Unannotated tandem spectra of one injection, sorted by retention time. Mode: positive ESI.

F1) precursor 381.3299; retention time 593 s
peak m/z INTENSITY
1 89.0602 7
2 95.0163 8
3 113.0171 11
4 129.0481 123
5 131.0275 18
6 145.0429 156
7 147.0220 13
8 340.3583 12
9 347.2884 29
10 363.3192 70
11 365.2980 40
12 381.3298 999

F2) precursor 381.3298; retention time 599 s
peak m/z INTENSITY
1 113.0172 9
2 129.0481 118
3 131.0273 19
4 145.0429 152
5 147.0220 10
6 340.3568 12
7 345.2722 6
8 347.2883 25
9 363.3192 60
10 365.2981 34
11 381.3298 999

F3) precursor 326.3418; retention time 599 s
peak m/z INTENSITY
1 80.9485 20
2 85.1017 11
3 90.9771 16
4 121.0667 8
5 134.8377 8
6 186.2230 9
7 251.9097 8
8 284.3313 40
9 285.3345 226
10 326.3422 999

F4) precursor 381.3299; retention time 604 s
peak m/z INTENSITY
1 113.0169 10
2 129.0481 123
3 131.0273 19
4 145.0429 156
5 147.0222 8
6 340.3578 22
7 345.2728 6
8 347.2873 23
9 363.3192 66
10 365.2981 37
11 381.3297 999

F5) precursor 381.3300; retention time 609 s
peak m/z INTENSITY
1 113.0169 11
2 129.0481 114
3 131.0272 22
4 145.0429 157
5 147.0220 8
6 340.3576 19
7 345.2727 6
8 347.2879 23
9 363.3193 69
10 365.2978 36
11 381.3298 999

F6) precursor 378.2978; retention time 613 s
peak m/z INTENSITY
1 184.8890 121
2 242.8471 36
3 279.8802 22
4 318.2249 26
5 332.2528 53
6 332.2922 952
7 378.2975 999

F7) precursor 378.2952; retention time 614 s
peak m/z INTENSITY
1 91.9231 22
2 184.8895 78
3 332.2925 999
4 378.2971 956

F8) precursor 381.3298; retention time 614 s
peak m/z INTENSITY
1 113.0167 10
2 129.0481 116
3 131.0273 19
4 145.0429 148
5 147.0224 8
6 340.3576 23
7 345.2740 6
8 347.2881 24
9 363.3192 65
10 365.2984 30
11 381.3297 999

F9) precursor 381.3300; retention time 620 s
peak m/z INTENSITY
1 113.0168 9
2 129.0481 114
3 131.0272 20
4 145.0429 151
5 147.0223 11
6 340.3567 12
7 345.2734 5
8 347.2877 28
9 363.3188 68
10 365.2983 37
11 381.3297 999

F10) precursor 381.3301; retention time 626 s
peak m/z INTENSITY
1 95.0165 5
2 113.0170 11
3 129.0482 120
4 131.0276 21
5 145.0430 147
6 147.0222 12
7 184.8891 12
8 340.3573 11
9 347.2884 20
10 363.3195 64
11 365.2987 40
12 381.3299 999

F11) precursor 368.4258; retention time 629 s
peak m/z INTENSITY
1 90.9772 110
2 101.0604 6
3 158.9643 39
4 184.8892 12
5 326.3414 24
6 327.3451 235
7 368.4254 999

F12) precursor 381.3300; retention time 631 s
peak m/z INTENSITY
1 95.0166 5
2 113.0171 11
3 129.0481 110
4 131.0275 17
5 145.0428 140
6 147.0220 15
7 184.8889 19
8 340.3562 20
9 345.2718 8
10 347.2878 24
11 363.3197 60
12 365.2984 37
13 381.3297 999

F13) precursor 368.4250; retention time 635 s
peak m/z INTENSITY
1 85.1017 7
2 90.9772 152
3 101.0601 8
4 132.9872 6
5 158.9643 53
6 184.8885 8
7 326.3429 26
8 327.3041 8
9 327.3449 268
10 327.3858 6
11 350.3428 11
12 368.4254 999

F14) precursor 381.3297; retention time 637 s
peak m/z INTENSITY
1 95.0164 8
2 113.0168 8
3 129.0481 116
4 131.0273 19
5 145.0429 137
6 147.0219 9
7 164.8313 7
8 184.8896 11
9 340.3575 38
10 347.2880 25
11 363.3198 61
12 365.2978 28
13 377.2096 8
14 381.3298 999

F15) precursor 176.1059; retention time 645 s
peak m/z INTENSITY
1 82.0532 77
2 93.0452 44
3 94.0531 144
4 95.0608 39
5 108.0686 47
6 109.0400 23
7 134.0714 450
8 135.0792 999
9 136.0745 31
10 153.0897 43
11 176.1059 449

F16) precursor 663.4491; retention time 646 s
peak m/z INTENSITY
1 95.0863 24
2 283.2645 25
3 284.2669 26
4 327.0779 239
5 383.1407 370
6 439.1426 21
7 439.2036 509
8 495.2661 999
9 551.3290 453
10 607.3918 294

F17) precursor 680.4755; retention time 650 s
peak m/z INTENSITY
1 81.0706 56
2 95.0864 45
3 109.1017 34
4 121.1015 35
5 123.1174 31
6 327.0779 108
7 383.1408 264
8 409.2926 41
9 439.2037 491
10 495.2661 999
11 533.4553 36
12 551.3291 517
13 607.3917 518
14 663.4543 348

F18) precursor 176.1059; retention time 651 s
peak m/z INTENSITY
1 82.0532 82
2 93.0452 49
3 94.0531 141
4 95.0609 44
5 108.0686 48
6 109.0400 23
7 134.0714 460
8 135.0792 999
9 136.0745 26
10 153.0896 42
11 161.0823 20
12 176.1058 446

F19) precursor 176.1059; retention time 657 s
peak m/z INTENSITY
1 82.0532 72
2 93.0452 40
3 94.0531 135
4 95.0609 38
5 108.0686 44
6 109.0400 23
7 134.0714 440
8 135.0792 999
9 136.0743 23
10 153.0897 44
11 176.1058 446

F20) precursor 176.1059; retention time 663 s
peak m/z INTENSITY
1 82.0532 75
2 93.0453 43
3 94.0531 147
4 95.0609 41
5 108.0686 44
6 109.0400 23
7 134.0714 453
8 135.0792 999
9 136.0745 29
10 153.0897 41
11 176.1059 425

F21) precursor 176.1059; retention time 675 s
peak m/z INTENSITY
1 82.0532 53
2 93.0453 43
3 94.0531 130
4 95.0609 29
5 108.0686 39
6 109.0400 22
7 134.0715 404
8 135.0792 999
9 153.0897 45
10 176.1058 432

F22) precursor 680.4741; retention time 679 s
peak m/z INTENSITY
1 81.0703 27
2 95.0861 39
3 109.1015 59
4 121.1017 43
5 327.0794 114
6 383.1403 285
7 409.2966 53
8 439.2046 543
9 495.2665 999
10 547.4706 47
11 551.3288 504
12 576.3924 27
13 607.3914 571
14 663.4536 328

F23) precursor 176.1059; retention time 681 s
peak m/z INTENSITY
1 82.0532 64
2 93.0453 44
3 94.0531 147
4 95.0609 35
5 108.0686 42
6 109.0400 23
7 130.0865 20
8 134.0715 441
9 135.0792 999
10 136.0744 31
11 153.0898 50
12 176.1059 441

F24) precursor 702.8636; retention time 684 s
peak m/z INTENSITY
1 90.9772 407
2 158.9643 538
3 226.9517 999
4 294.9397 80
5 362.9264 190
6 430.9138 47

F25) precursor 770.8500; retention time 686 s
peak m/z INTENSITY
1 90.9772 331
2 91.9222 22
3 95.0863 23
4 158.9642 494
5 226.9516 999
6 294.9383 59
7 362.9266 213
8 430.9141 112

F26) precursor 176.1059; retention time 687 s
peak m/z INTENSITY
1 82.0532 58
2 93.0453 41
3 94.0531 125
4 95.0609 33
5 108.0687 40
6 109.0401 21
7 134.0715 403
8 135.0793 999
9 136.0744 27
10 153.0898 44
11 176.1058 438

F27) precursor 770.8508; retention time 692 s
peak m/z INTENSITY
1 90.9772 375
2 158.9642 544
3 226.9516 999
4 294.9389 68
5 362.9260 233
6 430.9148 103

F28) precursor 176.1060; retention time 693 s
peak m/z INTENSITY
1 82.0532 58
2 93.0453 46
3 94.0531 149
4 95.0609 34
5 108.0687 39
6 109.0401 28
7 130.0865 22
8 134.0715 452
9 135.0792 999
10 136.0744 27
11 153.0897 48
12 176.1058 445

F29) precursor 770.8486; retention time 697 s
peak m/z INTENSITY
1 90.9772 348
2 158.9642 508
3 226.9517 999
4 294.9393 72
5 362.9263 235
6 430.9134 111

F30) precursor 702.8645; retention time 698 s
peak m/z INTENSITY
1 90.9772 389
2 158.9642 554
3 226.9516 999
4 294.9391 51
5 362.9267 193
6 430.9134 56

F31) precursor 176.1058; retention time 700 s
peak m/z INTENSITY
1 82.0532 53
2 93.0453 46
3 94.0531 154
4 95.0609 34
5 108.0687 48
6 109.0401 27
7 130.0864 23
8 134.0715 473
9 135.0792 999
10 136.0744 25
11 153.0897 40
12 176.1058 394

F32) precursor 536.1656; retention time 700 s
peak m/z INTENSITY
1 91.0579 97
2 149.0450 119
3 167.0556 267
4 221.0845 24
5 223.0639 38
6 225.0430 45
7 239.0950 82
8 281.0510 102
9 283.0305 58
10 299.0619 999
11 344.9766 149
12 359.0287 88
13 415.0369 125
14 503.1075 45

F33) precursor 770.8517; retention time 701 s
peak m/z INTENSITY
1 90.9772 388
2 158.9642 493
3 226.9516 999
4 294.9380 60
5 362.9265 205
6 430.9142 84

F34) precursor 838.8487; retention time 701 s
peak m/z INTENSITY
1 81.0705 41
2 90.9772 309
3 95.0863 41
4 109.1015 34
5 158.9642 461
6 226.9516 999
7 294.9390 45
8 362.9262 237
9 430.9142 178
10 498.9022 32
11 551.4987 32
12 565.5117 26

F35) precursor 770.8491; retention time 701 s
peak m/z INTENSITY
1 90.9772 349
2 158.9642 490
3 226.9516 999
4 294.9396 65
5 362.9265 223
6 430.9141 89

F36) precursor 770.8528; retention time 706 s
peak m/z INTENSITY
1 90.9772 373
2 158.9642 583
3 226.9516 999
4 294.9396 62
5 362.9262 279
6 430.9143 121

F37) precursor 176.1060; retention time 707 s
peak m/z INTENSITY
1 82.0532 49
2 93.0453 35
3 94.0531 117
4 95.0609 27
5 108.0685 36
6 109.0401 26
7 130.0864 33
8 134.0714 364
9 135.0792 999
10 136.0745 27
11 153.0897 48
12 176.1057 429

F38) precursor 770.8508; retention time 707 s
peak m/z INTENSITY
1 90.9772 333
2 158.9642 494
3 226.9516 999
4 294.9390 47
5 362.9263 232
6 430.9140 105

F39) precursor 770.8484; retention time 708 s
peak m/z INTENSITY
1 90.9772 348
2 158.9642 560
3 226.9516 999
4 294.9384 59
5 362.9265 237
6 430.9149 112

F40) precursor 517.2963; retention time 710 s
peak m/z INTENSITY
1 81.0706 9
2 91.9214 8
3 106.9052 11
4 174.9677 19
5 175.9752 218
6 193.9860 80
7 217.0028 23
8 243.0305 11
9 244.0377 306
10 285.0648 6
11 311.0930 17
12 312.1016 21
13 517.2963 999

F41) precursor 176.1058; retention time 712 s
peak m/z INTENSITY
1 82.0532 54
2 93.0453 43
3 94.0531 136
4 95.0608 33
5 108.0687 45
6 109.0402 24
7 130.0864 23
8 134.0715 437
9 135.0793 999
10 136.0745 30
11 153.0898 46
12 176.1058 435

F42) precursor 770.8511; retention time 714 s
peak m/z INTENSITY
1 90.9772 379
2 158.9642 524
3 226.9517 999
4 294.9391 55
5 362.9265 217
6 430.9145 116

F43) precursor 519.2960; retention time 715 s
peak m/z INTENSITY
1 81.0706 7
2 108.9049 9
3 121.1014 8
4 175.9756 8
5 176.9664 16
6 177.9748 181
7 194.9788 8
8 195.9855 65
9 219.0019 17
10 245.0313 11
11 246.0375 272
12 313.0913 23
13 314.1002 14
14 519.2964 999

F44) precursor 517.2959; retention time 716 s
peak m/z INTENSITY
1 106.9053 10
2 174.9676 21
3 175.9751 225
4 192.9781 9
5 193.9857 61
6 217.0021 14
7 243.0303 12
8 244.0378 302
9 311.0929 21
10 312.1010 20
11 517.2964 999

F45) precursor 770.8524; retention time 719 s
peak m/z INTENSITY
1 90.9772 336
2 158.9642 533
3 226.9516 999
4 294.9391 53
5 362.9264 237
6 430.9144 99

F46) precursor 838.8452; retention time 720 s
peak m/z INTENSITY
1 81.0705 23
2 90.9772 293
3 95.0860 22
4 109.1016 21
5 158.9642 466
6 226.9516 999
7 294.9386 57
8 362.9264 222
9 430.9138 185
10 498.9002 28

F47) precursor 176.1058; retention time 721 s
peak m/z INTENSITY
1 82.0532 58
2 93.0453 47
3 94.0531 139
4 95.0609 39
5 108.0686 43
6 109.0401 24
7 130.0864 31
8 134.0714 458
9 135.0792 999
10 136.0744 30
11 153.0897 42
12 176.1057 444

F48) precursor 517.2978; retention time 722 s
peak m/z INTENSITY
1 91.9229 18
2 134.8584 12
3 163.9736 12
4 174.9673 16
5 175.9752 194
6 193.9852 66
7 230.7964 13
8 244.0376 245
9 249.2391 12
10 517.2961 999

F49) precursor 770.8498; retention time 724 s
peak m/z INTENSITY
1 90.9772 343
2 158.9642 513
3 226.9516 999
4 294.9391 53
5 362.9264 226
6 430.9139 96

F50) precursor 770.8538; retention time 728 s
peak m/z INTENSITY
1 90.9772 341
2 158.9642 502
3 226.9516 999
4 294.9391 52
5 362.9264 228
6 430.9134 106

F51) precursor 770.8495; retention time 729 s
peak m/z INTENSITY
1 90.9772 337
2 158.9642 490
3 226.9516 999
4 294.9387 61
5 362.9263 217
6 430.9137 109

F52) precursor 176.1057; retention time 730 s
peak m/z INTENSITY
1 82.0532 56
2 93.0453 46
3 94.0531 151
4 95.0610 36
5 108.0687 43
6 109.0402 23
7 130.0865 49
8 134.0715 441
9 135.0037 26
10 135.0793 999
11 136.0744 40
12 153.0898 40
13 176.1057 359

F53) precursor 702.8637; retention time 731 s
peak m/z INTENSITY
1 90.9772 381
2 158.9642 553
3 226.9517 999
4 294.9387 59
5 362.9266 200
6 430.9139 52

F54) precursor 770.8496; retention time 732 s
peak m/z INTENSITY
1 90.9772 334
2 158.9642 520
3 226.9516 999
4 294.9397 40
5 362.9264 214
6 430.9142 109

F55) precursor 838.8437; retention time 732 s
peak m/z INTENSITY
1 90.9772 301
2 158.9643 428
3 226.9516 999
4 294.9394 70
5 362.9264 240
6 430.9147 180
7 498.9001 23
8 551.4993 22

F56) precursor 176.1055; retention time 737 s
peak m/z INTENSITY
1 82.0533 66
2 93.0452 35
3 94.0531 103
4 95.0607 29
5 107.9671 32
6 108.0687 26
7 130.0865 122
8 134.0714 358
9 135.0033 57
10 135.0792 999
11 136.0743 43
12 149.0821 32
13 153.0895 33
14 176.1056 459

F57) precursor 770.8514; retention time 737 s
peak m/z INTENSITY
1 90.9772 330
2 158.9642 515
3 226.9516 999
4 294.9390 57
5 362.9264 212
6 430.9133 109

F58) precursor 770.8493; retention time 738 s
peak m/z INTENSITY
1 90.9772 341
2 158.9642 471
3 226.9516 999
4 294.9388 52
5 362.9264 184
6 430.9137 99

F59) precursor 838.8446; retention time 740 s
peak m/z INTENSITY
1 90.9772 246
2 95.0861 20
3 158.9642 447
4 226.9516 999
5 294.9384 56
6 362.9262 235
7 430.9140 182
8 498.9025 26

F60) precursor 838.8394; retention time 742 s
peak m/z INTENSITY
1 90.9772 254
2 158.9641 438
3 226.9515 999
4 294.9386 54
5 362.9262 246
6 430.9143 174
7 498.9011 21

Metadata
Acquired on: Q Exactive
Run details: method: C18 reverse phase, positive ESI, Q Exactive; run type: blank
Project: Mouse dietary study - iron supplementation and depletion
